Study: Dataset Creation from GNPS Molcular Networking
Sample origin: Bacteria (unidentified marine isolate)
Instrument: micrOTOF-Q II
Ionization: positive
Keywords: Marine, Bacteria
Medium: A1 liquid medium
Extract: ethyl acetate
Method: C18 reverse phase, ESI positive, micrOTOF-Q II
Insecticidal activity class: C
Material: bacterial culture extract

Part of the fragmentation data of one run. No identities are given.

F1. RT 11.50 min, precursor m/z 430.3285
> 430.3310,1000
> 130.0629,112
> 98.0924,42
> 248.1051,35
> 428.3199,19
> 283.1182,17
> 302.2443,17
> 428.1541,11
> 412.3193,11
> 154.0637,9
> 126.1229,7
> 260.2090,7
> 158.0547,5
> 276.0985,5

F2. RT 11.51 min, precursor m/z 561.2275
> 298.1333,1000
> 559.3730,185
> 558.3773,180
> 299.1339,158
> 432.1689,68
> 281.1116,58
> 297.1295,42
> 398.3394,42
> 282.1120,41

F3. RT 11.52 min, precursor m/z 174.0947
> 130.0627,1000
> 129.0637,553
> 115.0501,374
> 91.0494,366
> 97.0102,317
> 131.0800,317
> 143.0666,244
> 136.1018,138

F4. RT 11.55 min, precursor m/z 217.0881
> 130.0646,1000
> 103.0510,355
> 158.0602,262
> 102.0443,193
> 129.0538,178
> 154.0650,157
> 131.0668,128
> 128.0537,115
> 115.0535,110
> 143.0753,92
> 127.0525,83
> 133.0331,75
> 155.0709,63
> 105.0353,61

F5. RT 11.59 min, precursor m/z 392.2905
> 392.2917,1000
> 120.0798,73
> 390.2696,19
> 376.2504,16
> 390.1761,16
> 374.2173,15
> 130.0619,14
> 284.1104,14
> 119.0845,13
> 121.0986,13
> 109.0984,13
> 122.0969,12
> 374.1088,11
> 307.1133,11

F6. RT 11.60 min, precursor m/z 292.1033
> 274.0872,1000
> 120.0447,299
> 275.1043,280
> 264.1186,214
> 104.0407,178
> 105.0635,156
> 130.0644,118
> 128.0495,114
> 285.1271,101
> 131.0728,100
> 129.0539,98
> 247.0936,96
> 290.0862,88
> 265.1055,83

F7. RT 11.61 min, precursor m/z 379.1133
> 351.1228,1000
> 352.1260,181
> 333.1167,75
> 377.1632,63
> 321.1110,59
> 349.1137,58
> 322.1195,56
> 296.1098,53
> 323.1156,53
> 259.0850,50
> 279.0983,50
> 294.1006,48
> 334.1096,48
> 363.3068,46

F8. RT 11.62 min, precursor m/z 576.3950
> 574.3690,1000
> 398.3392,688
> 399.3503,306
> 150.1308,244
> 558.3679,230
> 114.0921,201
> 98.0947,173
> 559.3882,144
> 545.3729,140
> 544.3772,94
> 380.3363,85
> 528.3670,76
> 422.2662,74
> 399.1443,71

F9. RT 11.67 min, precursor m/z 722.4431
> 722.4478,1000
> 433.1556,65
> 720.4514,45
> 704.4517,37
> 434.1565,28
> 690.4233,25
> 292.0977,24
> 705.4262,23
> 150.1310,20
> 720.2354,15
> 706.4326,11
> 130.0705,10
> 274.1062,10
> 689.2012,10

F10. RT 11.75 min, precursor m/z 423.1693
> 294.1124,1000
> 130.0641,374
> 295.1155,183
> 143.0694,53

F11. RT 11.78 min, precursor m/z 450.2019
> 448.2968,1000
> 321.1434,872
> 147.0961,243
> 412.3207,175
> 130.0646,174
> 322.1383,165
> 413.3246,126
> 384.3239,90
> 323.1394,86
> 299.1026,83
> 337.1114,83
> 364.1515,81
> 285.1111,77
> 377.1642,76

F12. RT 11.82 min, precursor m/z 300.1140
> 300.1133,1000
> 282.0978,204
> 281.0924,182
> 154.0649,176
> 272.1087,112
> 280.0953,97
> 130.0639,93
> 298.1248,79
> 255.0963,78
> 270.1032,74
> 155.0678,65
> 286.0593,54
> 256.1202,52
> 170.0699,43

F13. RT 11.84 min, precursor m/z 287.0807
> 285.1192,1000
> 287.0844,287
> 283.1004,164
> 284.1246,95
> 256.0887,85
> 269.1106,84
> 258.1084,73
> 259.0910,72
> 130.0643,70
> 257.1114,67
> 128.0498,52

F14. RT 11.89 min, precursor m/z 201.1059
> 105.0686,1000
> 120.0471,989
> 107.0520,764
> 103.0560,704
> 130.0634,701
> 119.0483,676
> 117.0537,536
> 118.0396,517
> 104.0502,499
> 115.0526,499
> 132.0414,481
> 133.0598,336
> 89.0354,230
> 102.0381,216

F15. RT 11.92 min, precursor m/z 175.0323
> 104.0524,1000
> 118.0580,579
> 121.0078,572
> 103.0508,440
> 117.0461,390
> 150.0255,365
> 130.0633,321
> 91.0441,308
> 114.0269,296
> 105.0650,283
> 116.0444,283
> 131.0753,264
> 148.0279,164
> 103.9122,69

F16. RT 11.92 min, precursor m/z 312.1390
> 283.1005,1000
> 123.0777,295
> 284.1026,220
> 278.1186,108
> 118.0597,99
> 285.1003,94
> 124.0209,79
> 264.0852,66
> 122.0751,58
> 277.1042,50
> 293.0867,50

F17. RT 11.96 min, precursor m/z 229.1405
> 107.0505,1000
> 122.0823,684
> 121.0763,469
> 123.0905,341
> 108.0597,62
> 95.0582,59
> 124.0929,51
> 94.0635,47
> 143.0739,45
> 117.0542,44
> 96.0699,40

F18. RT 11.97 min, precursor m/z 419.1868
> 419.1916,1000
> 284.1176,805
> 275.1196,507
> 417.3475,403
> 417.2107,287
> 130.0613,186
> 302.0918,184
> 416.3457,177
> 256.0807,170
> 120.0510,161
> 282.0987,161
> 143.0664,155
> 266.0904,155
> 274.1201,152

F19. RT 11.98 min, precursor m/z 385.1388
> 284.1171,1000
> 295.1217,326
> 299.1149,267
> 383.2174,237
> 303.1187,232
> 91.0475,225
> 368.1403,225
> 258.1024,188
> 309.1091,175
> 337.1253,172
> 370.1440,161
> 95.0587,159
> 369.2148,159
> 297.1194,140

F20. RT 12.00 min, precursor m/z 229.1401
> 107.0492,1000
> 122.0821,618
> 121.0748,500
> 123.0889,307
> 108.0578,76
> 94.0599,64
> 95.0558,59
> 115.0535,46

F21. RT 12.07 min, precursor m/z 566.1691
> 566.1677,1000
> 422.1205,80
> 95.0102,74
> 438.1309,61
> 394.1291,36
> 396.1470,32
> 439.1315,32
> 346.0956,29
> 295.1093,27
> 440.1411,23
> 395.1302,19
> 275.1167,18
> 411.1354,18
> 273.0881,17

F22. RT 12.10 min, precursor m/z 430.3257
> 430.3287,1000
> 428.3262,304
> 355.2617,131
> 130.0633,95
> 98.0904,65
> 412.3115,60
> 133.1014,59
> 260.2282,59
> 271.1992,49
> 413.3247,42
> 261.2325,41
> 119.0850,40
> 383.2881,39
> 269.0659,35

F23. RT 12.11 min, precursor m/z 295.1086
> 295.1093,1000
> 293.0941,394
> 277.0957,157
> 109.0277,112
> 130.0682,71
> 118.0611,53
> 103.0501,50
> 279.0890,45
> 119.0611,44
> 105.0453,43
> 278.1048,42
> 131.0638,41
> 104.0539,40
> 142.0627,39

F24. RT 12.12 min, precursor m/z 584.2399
> 293.0907,1000
> 294.0929,200
> 298.1372,140
> 287.1171,68

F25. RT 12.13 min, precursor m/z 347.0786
> 303.1129,1000
> 301.0753,924
> 302.0612,338
> 258.1082,332
> 130.0592,303
> 286.0942,300
> 285.0873,274
> 297.1318,260
> 330.0841,260
> 327.1706,236
> 329.1414,230
> 291.0400,216
> 328.2617,190
> 275.1172,181

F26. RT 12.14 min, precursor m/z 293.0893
> 116.0448,1000
> 277.1080,782
> 120.0443,774
> 109.0269,721
> 118.0654,667
> 104.0454,630
> 130.0642,620
> 284.1081,465
> 115.0478,418
> 128.0544,360
> 103.0526,350
> 132.0520,320
> 287.1094,296
> 121.0700,283

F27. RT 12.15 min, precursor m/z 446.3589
> 446.3616,1000
> 98.0922,101
> 414.3364,71
> 444.1971,26
> 304.1086,22
> 444.3126,20
> 286.1267,16
> 105.0652,16
> 415.3359,14
> 108.0740,14
> 428.1306,13
> 130.0700,10
> 400.3247,9
> 288.1253,9

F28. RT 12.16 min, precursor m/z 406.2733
> 406.2702,1000
> 392.2598,174
> 390.2516,95
> 404.1285,70
> 391.2497,60
> 378.2454,54
> 274.0909,44
> 136.0735,44
> 105.0657,39
> 275.1005,38
> 117.0587,36
> 393.2693,33
> 263.0744,29
> 160.0820,25

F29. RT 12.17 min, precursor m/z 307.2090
> 287.0831,1000
> 273.1003,756
> 288.0835,472
> 289.0945,327
> 274.0953,279
> 262.1326,230
> 275.0948,230
> 281.0912,214
> 290.1013,194
> 115.0812,191
> 118.0714,189
> 272.1057,189
> 291.1879,166
> 263.1050,161

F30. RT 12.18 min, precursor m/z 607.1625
> 315.0723,1000
> 605.4099,939
> 605.2001,537
> 399.3426,506
> 380.3489,500
> 259.1228,494
> 604.4410,476
> 438.1651,457
> 604.3137,439
> 307.1293,427
> 264.0978,415
> 292.1004,402
> 288.1032,396
> 552.3909,390

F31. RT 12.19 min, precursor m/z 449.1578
> 304.1062,1000
> 447.3645,321
> 446.3583,231
> 305.1085,160
> 144.0456,152
> 98.0938,94
> 431.1470,83
> 274.0820,71
> 447.1820,70
> 247.0836,69
> 288.1052,59
> 414.3322,55
> 306.1203,51
> 316.1073,45

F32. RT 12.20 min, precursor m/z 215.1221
> 121.0734,1000
> 107.0473,497
> 115.0526,321
> 130.0591,315
> 103.0605,270
> 111.0505,245
> 122.0786,218
> 108.0627,215
> 105.0754,206
> 131.0580,200
> 160.0876,164
> 110.0796,161
> 128.0486,158
> 118.0351,155

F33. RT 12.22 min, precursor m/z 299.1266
> 130.0641,1000
> 103.0498,417
> 154.0693,399
> 256.1246,399
> 271.1277,360
> 131.0685,291
> 269.1035,229
> 105.0646,220
> 274.0991,195
> 143.0746,191
> 155.0624,187
> 255.0942,152
> 128.0458,147
> 115.0517,134

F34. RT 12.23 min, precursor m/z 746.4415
> 746.4456,1000
> 449.1531,62
> 744.2506,51
> 303.1164,50
> 400.1185,46
> 370.1063,38
> 437.1734,38
> 434.1649,33
> 616.2467,32
> 354.1225,31
> 399.1425,31
> 295.1025,30
> 612.1324,29
> 743.4390,28

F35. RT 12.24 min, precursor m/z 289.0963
> 289.0967,1000
> 116.0484,728
> 162.0581,184
> 144.0414,117
> 89.0335,75
> 117.0426,72
> 287.1281,46
> 263.1219,35
> 272.1863,32
> 128.0469,32
> 284.1384,30
> 90.0436,30

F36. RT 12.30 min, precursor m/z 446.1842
> 130.0654,1000
> 158.0617,516
> 274.0876,307
> 446.1780,120
> 287.1220,115
> 131.0666,108
> 115.0510,105
> 159.0663,50
> 444.3631,50
> 444.1559,43
> 132.0422,41
> 289.1305,40

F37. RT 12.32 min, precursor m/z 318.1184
> 273.1023,1000
> 300.1130,993
> 272.1040,320
> 274.1102,309
> 256.0925,262
> 255.0959,240
> 301.1147,232
> 118.0622,227
> 316.1230,219
> 144.0477,210
> 303.0856,160
> 271.0841,159
> 128.0513,157
> 290.1175,146

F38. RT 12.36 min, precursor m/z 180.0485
> 91.0509,1000
> 103.0488,798
> 104.0475,431
> 110.0188,410
> 180.0479,404
> 136.0201,362
> 109.0159,340
> 165.0341,324
> 121.0074,277
> 97.0531,250
> 105.0472,250
> 123.0845,234
> 146.0580,229
> 121.0785,223

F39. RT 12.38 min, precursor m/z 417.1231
> 417.1249,1000
> 415.3385,267
> 292.0953,108
> 126.0342,62
> 414.3398,57
> 301.0995,50
> 398.3396,48
> 274.0900,46
> 415.1965,29
> 397.3157,29
> 259.1145,22
> 145.0853,21
> 398.2172,21
> 121.0351,20

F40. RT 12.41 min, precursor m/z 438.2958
> 438.2993,1000
> 406.2724,94
> 392.2562,89
> 422.2698,61
> 408.2504,51
> 419.1458,44
> 319.1001,40
> 322.1200,32
> 366.1095,31
> 420.1537,27
> 407.2795,26
> 393.2518,22
> 306.1042,17
> 423.2732,17

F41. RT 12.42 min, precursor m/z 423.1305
> 423.1342,1000
> 406.3107,167
> 273.1009,123
> 130.0639,105
> 134.0951,56
> 274.0946,55
> 405.2538,55
> 158.0586,51
> 421.1705,48
> 105.0650,42
> 136.1164,40
> 289.0899,38
> 407.3092,37
> 369.2497,30

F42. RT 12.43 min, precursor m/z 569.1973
> 569.1955,1000
> 296.1188,75
> 541.2072,74
> 385.1337,51
> 542.2075,47
> 130.0642,43
> 308.1093,38
> 297.1292,33
> 281.1006,32
> 295.1056,29
> 292.0916,27
> 282.1083,27
> 142.0661,25
> 269.1009,24

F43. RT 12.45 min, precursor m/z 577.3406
> 559.3300,1000
> 577.3408,508
> 560.3292,340
> 123.0752,334
> 110.0702,282
> 281.1082,223
> 124.0841,218
> 283.1208,186
> 122.0697,182
> 277.2168,128
> 561.3225,73
> 115.0182,40

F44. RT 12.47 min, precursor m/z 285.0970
> 115.0485,1000
> 274.0835,853
> 129.0509,780
> 271.1167,567
> 102.0370,532
> 282.1007,472
> 130.0602,458
> 267.0786,420
> 266.0876,294
> 273.0658,273
> 283.0989,262
> 116.0518,259
> 270.0860,255
> 143.0704,245

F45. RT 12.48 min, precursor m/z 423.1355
> 423.1363,1000
> 248.1043,198
> 249.1023,71
> 379.1454,68
> 273.1068,67
> 406.3008,58
> 404.1671,56
> 421.1842,51
> 130.0664,50
> 134.0988,42
> 276.1046,41
> 131.0684,40
> 154.0737,36
> 296.1227,33

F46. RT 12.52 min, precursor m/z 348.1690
> 264.1013,1000
> 120.0405,226
> 265.1023,198
> 130.0700,190
> 274.0867,126
> 346.1455,110
> 331.1180,91
> 128.0534,85
> 115.0657,70
> 103.0454,65
> 306.1158,52
> 129.0486,46
> 288.1245,45
> 268.0452,44

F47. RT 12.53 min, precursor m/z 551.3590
> 551.3610,1000
> 301.1745,69
> 549.2341,63
> 303.1354,50
> 316.1288,45
> 548.2374,45
> 271.1048,40
> 309.1292,36
> 130.0432,32
> 279.1293,32
> 310.1183,32
> 368.1385,30
> 448.1611,30
> 347.0833,29

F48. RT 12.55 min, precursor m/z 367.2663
> 365.1310,1000
> 348.0984,707
> 347.1116,645
> 329.0925,584
> 309.1041,442
> 315.1204,333
> 131.0521,326
> 157.1246,319
> 303.1011,286
> 301.0858,279
> 320.1338,275
> 349.0707,268
> 105.0677,261
> 256.0952,254

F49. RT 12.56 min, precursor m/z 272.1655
> 272.1623,1000
> 143.0806,63
> 158.0554,51
> 270.1648,37
> 155.0685,36
> 142.0783,24
> 154.0571,24
> 110.0011,23
> 102.0393,22
> 129.0414,22
> 156.0794,22
> 256.1001,22
> 116.0751,22
> 120.0370,22

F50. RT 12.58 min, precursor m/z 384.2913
> 117.0915,1000
> 367.2689,932
> 382.2940,395
> 314.0799,260
> 368.2805,251
> 175.1253,200
> 287.0764,183
> 269.0863,162
> 115.0712,155
> 366.1584,147
> 309.2238,145
> 368.1103,137
> 382.7327,135
> 349.1508,132

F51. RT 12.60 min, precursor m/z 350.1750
> 350.1747,1000
> 308.1225,232
> 348.1359,158
> 307.1154,111
> 306.1070,101
> 309.1245,99
> 130.0646,91
> 170.1044,91
> 292.1024,76
> 264.1007,73
> 274.0936,48
> 294.1050,48
> 286.1036,45
> 272.0879,39

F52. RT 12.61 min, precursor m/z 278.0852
> 126.0354,1000
> 99.0230,359
> 113.0229,126
> 278.0822,122
> 274.0940,110
> 127.0432,96
> 97.0082,79
> 112.0198,68
> 100.0238,67
> 128.0260,44
> 101.0177,42

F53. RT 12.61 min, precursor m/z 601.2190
> 601.2212,1000
> 298.1359,264
> 274.0865,163
> 296.1138,82
> 130.0637,78
> 297.1208,78
> 299.1354,74
> 599.2820,68
> 310.1278,65
> 328.1419,58
> 98.0939,52
> 281.1061,52
> 442.1564,42
> 143.0725,41

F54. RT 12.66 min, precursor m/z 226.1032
> 116.0446,1000
> 103.0445,475
> 117.0521,305
> 129.0623,261
> 154.0629,203
> 128.0593,163
> 183.0809,163
> 114.0311,146
> 115.0440,142
> 142.0584,137
> 130.0589,131
> 134.0555,131
> 144.0522,120
> 113.0297,118

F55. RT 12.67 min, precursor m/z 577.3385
> 559.3323,1000
> 296.1161,839
> 577.3381,629
> 560.3292,415
> 110.0717,371
> 124.0864,343
> 123.0761,315
> 283.1206,228
> 281.1093,221
> 122.0754,182
> 282.1096,172
> 295.1034,168
> 298.1234,153
> 294.0951,135

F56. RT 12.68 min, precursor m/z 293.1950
> 101.0583,1000
> 117.0622,943
> 115.0603,758
> 282.0909,663
> 274.0949,580
> 102.0620,471
> 284.1261,471
> 283.0941,439
> 277.1192,357
> 291.1578,357
> 99.0213,350
> 112.9875,344
> 130.0883,331
> 104.0586,325

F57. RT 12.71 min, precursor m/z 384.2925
> 117.0896,1000
> 367.2676,749
> 368.2735,141
> 382.3144,74
> 368.1315,69
> 118.0949,66
> 382.1875,61
> 130.0618,56
> 309.2264,53
> 322.1222,47

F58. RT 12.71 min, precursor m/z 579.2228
> 579.2277,1000
> 296.1167,355
> 559.3265,242
> 577.3359,203
> 560.3243,181
> 297.1203,168
> 295.1128,130
> 123.0743,100
> 282.1048,96
> 124.0905,94
> 110.0695,87
> 283.1334,81
> 298.1288,69
> 281.1181,65

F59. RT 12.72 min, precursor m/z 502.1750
> 274.0915,1000
> 500.1996,239
> 275.0879,225
> 130.0658,126
> 169.0688,113
> 484.0758,103
> 499.2362,93
> 266.0965,90
> 298.1331,87
> 343.0901,87
> 276.0989,83
> 487.2141,80
> 306.0908,77
> 296.1236,74

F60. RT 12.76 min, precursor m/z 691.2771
> 691.2765,1000
> 296.1137,572
> 425.1706,475
> 424.1681,240
> 426.1769,202
> 281.1083,142
> 143.0707,134
> 423.1606,117
> 111.0393,109
> 285.1125,106
> 273.0926,105
> 268.1109,104
> 414.3463,98
> 107.0440,95
